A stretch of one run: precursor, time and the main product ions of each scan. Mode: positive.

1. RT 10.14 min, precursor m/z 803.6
135.0 [5.7%], 159.0 [10.3%], 189.0 [5.5%], 189.1 [5.7%], 227.0 [9.5%], 254.3 [5.6%], 301.1 [7.4%], 310.9 [6.1%], 353.3 [5.9%], 386.8 [5.7%], 398.3 [5.5%], 399.3 [5.7%], 411.2 [5.6%], 412.1 [7.2%], 413.3 [100.0%], 414.2 [5.7%], 414.3 [26.1%], 415.3 [9.4%], 415.3 [11.2%], 800.4 [5.8%], 803.4 [5.5%], 803.5 [6.8%]

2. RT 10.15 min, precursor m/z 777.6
122.1 [7.8%], 123.1 [9.7%], 195.1 [8.9%], 252.9 [8.7%], 276.2 [8.0%], 278.2 [8.0%], 301.1 [8.5%], 308.8 [7.6%], 333.3 [10.4%], 348.2 [8.5%], 356.9 [8.2%], 362.9 [7.6%], 401.3 [18.6%], 402.3 [8.3%], 413.3 [11.2%], 421.3 [7.6%], 442.9 [8.2%], 495.3 [8.9%], 530.0 [9.7%], 575.4 [8.7%], 758.6 [8.2%], 777.6 [100.0%]

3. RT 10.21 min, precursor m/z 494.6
159.0 [1.8%], 173.7 [1.5%], 183.2 [1.5%], 184.9 [3.0%], 224.0 [1.4%], 227.0 [5.5%], 242.3 [2.5%], 251.7 [1.5%], 288.1 [1.7%], 294.3 [1.5%], 294.8 [1.5%], 312.3 [1.8%], 369.6 [1.4%], 380.8 [1.5%], 419.8 [1.9%], 451.8 [1.7%], 463.3 [2.1%], 465.7 [1.9%], 491.4 [1.7%], 492.6 [1.5%], 494.6 [100.0%], 494.6 [2.4%]

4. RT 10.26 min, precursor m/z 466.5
91.9 [4.7%], 161.0 [3.5%], 215.2 [3.4%], 254.3 [3.1%], 266.9 [3.9%], 275.2 [4.4%], 281.2 [3.9%], 337.2 [3.5%], 352.8 [3.5%], 368.6 [3.3%], 381.4 [3.7%], 401.3 [4.5%], 427.3 [4.5%], 427.8 [3.8%], 450.0 [4.1%], 463.4 [13.4%], 463.8 [3.6%], 464.3 [5.4%], 464.4 [7.0%], 466.3 [8.7%], 466.5 [100.0%], 466.8 [8.9%]

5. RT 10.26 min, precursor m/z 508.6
147.5 [6.1%], 159.0 [10.6%], 170.1 [6.5%], 215.1 [7.0%], 227.0 [12.3%], 240.3 [8.6%], 263.1 [7.6%], 263.2 [6.4%], 302.3 [6.1%], 306.9 [6.7%], 331.2 [5.9%], 371.2 [7.3%], 375.8 [7.0%], 441.3 [6.7%], 449.3 [7.9%], 465.2 [7.0%], 468.4 [6.8%], 474.3 [7.3%], 505.3 [6.7%], 506.6 [6.4%], 508.3 [15.0%], 508.6 [100.0%]

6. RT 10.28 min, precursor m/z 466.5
227.0 [3.9%], 239.2 [3.2%], 242.3 [3.3%], 260.8 [4.4%], 263.0 [2.9%], 266.0 [4.1%], 329.2 [3.1%], 343.7 [3.5%], 362.2 [3.4%], 377.4 [4.1%], 378.2 [3.1%], 381.2 [3.4%], 386.3 [3.4%], 422.3 [5.6%], 463.3 [9.6%], 463.4 [13.5%], 464.0 [3.4%], 464.4 [15.6%], 466.2 [3.1%], 466.3 [4.2%], 466.5 [100.0%], 466.8 [3.8%]

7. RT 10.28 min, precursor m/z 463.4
54.6 [8.8%], 107.5 [6.9%], 125.7 [9.3%], 152.9 [7.6%], 159.0 [7.7%], 205.4 [6.0%], 224.1 [6.0%], 226.9 [9.3%], 236.1 [6.4%], 304.1 [7.7%], 326.3 [6.9%], 346.8 [6.0%], 421.3 [21.9%], 421.4 [6.9%], 422.3 [6.0%], 423.3 [8.9%], 460.3 [6.5%], 461.3 [7.2%], 461.3 [13.4%], 463.3 [49.6%], 463.4 [100.0%]

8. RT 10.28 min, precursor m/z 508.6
130.0 [6.5%], 149.1 [4.2%], 153.1 [3.9%], 171.1 [4.1%], 175.1 [4.3%], 227.0 [15.7%], 256.3 [4.5%], 256.3 [5.3%], 257.3 [4.6%], 264.0 [4.2%], 299.2 [4.8%], 323.5 [4.8%], 332.9 [4.1%], 337.2 [3.8%], 371.2 [6.5%], 424.1 [4.3%], 439.1 [4.5%], 463.8 [4.4%], 465.3 [4.5%], 506.6 [5.6%], 508.6 [100.0%], 508.7 [3.8%]

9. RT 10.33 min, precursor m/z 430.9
109.1 [7.3%], 129.1 [7.5%], 137.1 [9.9%], 159.0 [14.2%], 211.0 [7.5%], 219.1 [7.0%], 227.0 [100.0%], 228.0 [10.5%], 246.9 [7.7%], 261.9 [8.0%], 277.1 [7.5%], 289.2 [22.9%], 311.3 [7.3%], 320.9 [12.7%], 362.9 [11.7%], 389.2 [7.8%], 397.2 [8.5%], 415.3 [18.5%], 428.2 [7.0%], 428.3 [10.4%], 429.3 [18.7%], 431.3 [7.3%]

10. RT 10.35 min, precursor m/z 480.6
142.9 [4.3%], 178.8 [3.2%], 223.1 [3.4%], 226.9 [3.4%], 243.3 [3.1%], 270.3 [2.9%], 278.9 [3.4%], 302.0 [3.2%], 354.9 [3.2%], 357.3 [3.8%], 369.3 [3.2%], 371.2 [3.6%], 401.3 [3.0%], 404.3 [3.8%], 437.5 [3.2%], 473.8 [3.3%], 475.5 [3.8%], 477.3 [3.2%], 477.4 [3.2%], 480.3 [3.0%], 480.4 [3.2%], 480.5 [100.0%]

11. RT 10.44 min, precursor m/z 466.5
133.1 [3.4%], 142.0 [3.2%], 159.0 [6.1%], 227.0 [5.1%], 242.3 [7.5%], 251.1 [3.2%], 266.0 [4.8%], 295.2 [3.5%], 318.9 [3.6%], 335.2 [3.3%], 361.4 [3.3%], 423.3 [3.2%], 463.2 [3.6%], 463.3 [9.8%], 463.4 [16.0%], 463.8 [9.1%], 464.3 [4.7%], 464.4 [11.9%], 466.3 [6.5%], 466.4 [5.6%], 466.5 [100.0%], 466.8 [5.6%]

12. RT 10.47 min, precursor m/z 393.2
96.6 [5.6%], 102.9 [6.7%], 103.0 [5.9%], 134.9 [7.0%], 159.0 [15.9%], 205.1 [6.7%], 209.8 [7.0%], 222.9 [6.9%], 227.2 [8.1%], 240.9 [6.9%], 245.9 [5.3%], 266.0 [6.6%], 293.2 [6.1%], 311.8 [6.4%], 327.1 [7.0%], 390.3 [6.4%], 391.2 [6.2%], 393.2 [100.0%], 393.3 [13.3%]

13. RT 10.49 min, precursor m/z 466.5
124.0 [5.3%], 158.9 [5.7%], 213.6 [4.0%], 214.3 [4.3%], 227.0 [7.6%], 242.3 [4.3%], 246.1 [4.1%], 259.3 [4.4%], 282.8 [4.0%], 307.3 [4.0%], 390.2 [4.4%], 427.3 [4.1%], 432.3 [4.0%], 463.3 [4.1%], 463.3 [17.5%], 463.8 [7.1%], 464.3 [9.2%], 464.4 [6.6%], 464.5 [4.3%], 466.2 [4.2%], 466.4 [11.0%], 466.5 [100.0%]

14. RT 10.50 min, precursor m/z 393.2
95.1 [8.3%], 134.0 [12.5%], 135.1 [10.4%], 159.0 [7.6%], 167.1 [7.8%], 169.7 [8.5%], 191.2 [8.7%], 209.1 [10.8%], 237.8 [10.6%], 243.9 [9.1%], 320.3 [9.3%], 331.0 [9.1%], 337.3 [8.1%], 390.4 [5.5%], 393.1 [6.8%], 393.2 [100.0%], 393.3 [15.5%]

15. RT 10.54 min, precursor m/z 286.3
113.0 [7.1%], 133.1 [8.2%], 136.0 [7.6%], 157.0 [7.1%], 174.1 [6.4%], 191.2 [6.6%], 199.1 [9.2%], 215.9 [7.6%], 217.2 [8.7%], 230.8 [7.6%], 248.8 [9.0%], 261.9 [7.4%], 268.3 [9.2%], 283.1 [6.9%], 283.6 [6.2%], 284.3 [18.8%], 284.3 [15.8%], 286.1 [7.1%], 286.2 [7.6%], 286.3 [100.0%], 286.4 [7.4%]

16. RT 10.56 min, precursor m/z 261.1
55.6 [8.4%], 100.1 [5.9%], 155.3 [6.5%], 163.1 [5.9%], 168.8 [6.3%], 179.3 [5.8%], 185.1 [6.5%], 190.9 [6.7%], 195.8 [5.6%], 200.0 [5.0%], 213.2 [5.6%], 221.9 [4.6%], 258.3 [4.8%], 259.1 [4.2%], 259.1 [10.3%], 259.3 [4.6%], 260.8 [5.1%], 261.0 [3.9%], 261.1 [100.0%]

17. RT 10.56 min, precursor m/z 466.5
111.0 [9.9%], 151.6 [6.8%], 157.2 [7.3%], 199.6 [7.5%], 227.0 [9.8%], 266.0 [11.8%], 270.3 [9.6%], 272.1 [7.6%], 283.2 [7.1%], 351.2 [8.6%], 381.3 [8.0%], 462.2 [8.0%], 463.3 [14.6%], 463.4 [31.7%], 463.8 [14.9%], 464.3 [12.8%], 464.4 [19.2%], 464.4 [9.5%], 466.3 [16.4%], 466.4 [24.7%], 466.5 [100.0%], 466.8 [8.8%]

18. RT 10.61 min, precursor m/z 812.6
130.0 [7.8%], 159.0 [11.6%], 227.0 [18.9%], 266.0 [8.7%], 320.8 [9.2%], 320.9 [8.4%], 434.9 [8.7%], 538.8 [7.4%], 636.5 [9.3%], 682.5 [11.4%], 683.5 [11.4%], 709.5 [7.5%], 723.5 [31.1%], 724.6 [9.2%], 725.6 [10.8%], 751.5 [10.4%], 779.5 [7.8%], 795.5 [7.5%], 796.5 [18.7%], 809.5 [12.2%], 809.6 [12.5%], 812.6 [100.0%]

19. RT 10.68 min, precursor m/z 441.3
159.0 [3.6%], 174.7 [2.2%], 231.2 [2.7%], 238.9 [3.3%], 242.0 [2.8%], 291.1 [2.2%], 291.7 [2.8%], 306.9 [3.0%], 323.1 [2.2%], 329.2 [2.4%], 371.2 [5.7%], 397.2 [2.2%], 399.3 [6.1%], 422.3 [3.3%], 438.3 [2.9%], 438.5 [8.2%], 438.8 [3.2%], 439.2 [2.8%], 439.3 [2.6%], 439.4 [2.3%], 439.5 [12.5%], 441.3 [100.0%]

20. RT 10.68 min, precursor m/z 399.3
130.0 [7.0%], 177.7 [10.7%], 225.8 [7.9%], 229.1 [7.9%], 247.1 [7.6%], 252.1 [7.2%], 268.3 [7.0%], 282.7 [7.9%], 283.3 [6.7%], 285.6 [7.4%], 300.2 [6.3%], 329.2 [7.2%], 333.2 [7.9%], 343.3 [6.5%], 357.1 [13.9%], 397.2 [8.5%], 397.2 [9.2%], 397.2 [8.8%], 397.3 [11.7%], 399.2 [7.0%], 399.3 [7.4%], 399.3 [100.0%]

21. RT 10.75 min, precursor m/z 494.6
56.4 [2.3%], 104.1 [2.5%], 184.9 [1.8%], 191.1 [1.8%], 226.9 [11.9%], 245.2 [1.5%], 330.8 [1.5%], 360.9 [1.5%], 361.3 [1.6%], 362.9 [3.5%], 385.7 [1.6%], 418.7 [1.8%], 426.3 [1.9%], 450.4 [1.7%], 453.8 [2.4%], 473.8 [2.0%], 473.9 [1.7%], 491.3 [1.5%], 492.3 [1.5%], 492.6 [3.1%], 494.3 [1.6%], 494.6 [100.0%]

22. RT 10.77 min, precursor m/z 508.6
142.9 [2.2%], 145.1 [3.2%], 227.0 [3.0%], 227.1 [2.4%], 258.8 [2.6%], 271.3 [2.5%], 285.3 [2.6%], 298.3 [2.4%], 308.9 [2.4%], 378.2 [2.2%], 433.4 [2.7%], 439.1 [3.3%], 441.3 [4.6%], 442.3 [4.4%], 443.3 [2.7%], 443.3 [3.0%], 469.3 [2.8%], 506.3 [2.3%], 508.3 [2.2%], 508.3 [5.6%], 508.5 [2.2%], 508.6 [100.0%]

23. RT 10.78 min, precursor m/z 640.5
227.0 [8.9%], 228.0 [7.1%], 243.2 [8.1%], 255.2 [8.6%], 266.0 [11.4%], 298.0 [6.8%], 299.2 [7.1%], 336.9 [10.2%], 379.3 [8.0%], 447.9 [6.8%], 456.8 [7.1%], 471.3 [7.3%], 505.8 [9.0%], 573.9 [7.7%], 608.9 [7.3%], 621.4 [7.3%], 637.4 [18.1%], 637.5 [9.6%], 638.5 [12.9%], 638.9 [6.8%], 640.4 [100.0%], 640.7 [9.5%]

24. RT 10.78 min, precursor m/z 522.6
124.1 [6.4%], 184.9 [23.2%], 218.9 [6.3%], 252.9 [12.4%], 270.3 [9.2%], 283.3 [6.3%], 313.2 [6.3%], 320.9 [12.4%], 333.3 [7.3%], 336.2 [7.3%], 350.3 [14.7%], 376.3 [9.0%], 384.9 [7.5%], 388.8 [8.7%], 464.5 [8.6%], 486.3 [8.4%], 504.3 [6.6%], 520.3 [6.7%], 520.6 [17.4%], 522.3 [6.3%], 522.5 [10.6%], 522.6 [100.0%]

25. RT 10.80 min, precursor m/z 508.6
142.9 [3.2%], 159.1 [2.0%], 175.1 [1.8%], 227.0 [3.4%], 228.0 [1.8%], 229.2 [2.2%], 256.3 [3.3%], 257.3 [1.7%], 306.9 [2.5%], 422.9 [1.7%], 441.2 [1.8%], 441.3 [4.2%], 442.3 [3.1%], 460.2 [2.0%], 486.3 [1.8%], 494.2 [1.7%], 506.3 [1.8%], 506.5 [3.5%], 508.3 [3.7%], 508.3 [1.9%], 508.6 [100.0%], 508.7 [1.8%]

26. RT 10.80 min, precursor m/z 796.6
161.5 [14.1%], 164.9 [12.9%], 184.9 [12.2%], 227.0 [18.9%], 320.9 [36.3%], 321.9 [10.4%], 362.9 [10.9%], 378.2 [12.2%], 380.3 [17.8%], 441.3 [11.5%], 512.3 [11.1%], 620.5 [16.9%], 660.8 [12.7%], 666.5 [19.4%], 707.6 [15.9%], 779.5 [21.7%], 780.5 [14.6%], 781.5 [17.8%], 781.6 [11.8%], 793.5 [16.6%], 796.6 [100.0%], 796.7 [16.9%]

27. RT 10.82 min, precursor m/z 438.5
113.0 [1.2%], 129.1 [1.2%], 158.2 [1.3%], 161.2 [1.2%], 175.0 [1.2%], 199.2 [1.5%], 226.9 [1.2%], 270.3 [1.2%], 340.1 [1.3%], 353.9 [1.2%], 373.2 [1.2%], 396.6 [1.2%], 397.7 [1.3%], 406.2 [1.2%], 415.7 [1.8%], 433.8 [1.3%], 435.3 [1.3%], 438.2 [1.7%], 438.3 [1.8%], 438.3 [1.2%], 438.4 [1.2%], 438.5 [100.0%]

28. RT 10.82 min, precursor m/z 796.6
159.0 [10.8%], 227.0 [11.4%], 233.2 [5.8%], 388.9 [7.1%], 441.3 [9.6%], 525.8 [6.5%], 620.5 [13.1%], 648.5 [7.1%], 666.5 [9.8%], 689.5 [6.3%], 707.6 [35.4%], 708.6 [13.6%], 712.1 [7.9%], 723.6 [8.5%], 761.5 [6.3%], 762.5 [5.9%], 779.5 [8.8%], 780.5 [7.3%], 781.5 [6.2%], 794.6 [9.4%], 796.6 [100.0%], 796.7 [6.6%]

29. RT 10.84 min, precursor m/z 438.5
130.0 [1.5%], 152.9 [2.0%], 182.4 [1.6%], 213.0 [1.7%], 226.9 [2.3%], 242.3 [2.1%], 243.3 [1.6%], 266.4 [1.6%], 313.6 [1.5%], 321.9 [1.5%], 325.9 [1.9%], 334.2 [1.9%], 371.2 [2.5%], 372.1 [1.8%], 415.7 [1.5%], 417.5 [1.8%], 437.0 [1.6%], 438.2 [1.7%], 438.2 [6.8%], 438.3 [1.5%], 438.4 [1.6%], 438.5 [100.0%]

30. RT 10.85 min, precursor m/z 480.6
149.0 [3.8%], 163.1 [3.2%], 242.3 [3.8%], 242.9 [3.5%], 254.1 [3.5%], 256.3 [5.2%], 260.2 [3.3%], 279.4 [4.0%], 311.2 [3.7%], 333.3 [3.6%], 343.1 [3.2%], 361.8 [3.3%], 396.2 [3.1%], 421.3 [4.1%], 441.3 [15.4%], 441.4 [3.2%], 442.3 [4.9%], 477.3 [8.4%], 478.3 [3.2%], 478.8 [3.6%], 480.5 [3.7%], 480.5 [100.0%]

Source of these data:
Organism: Cyanobacteria
MS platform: maXis
Preparation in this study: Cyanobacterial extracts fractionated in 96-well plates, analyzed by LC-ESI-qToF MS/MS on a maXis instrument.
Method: LC-ESI-qToF MS/MS, maXis
Title: Cyanobacteria
Repository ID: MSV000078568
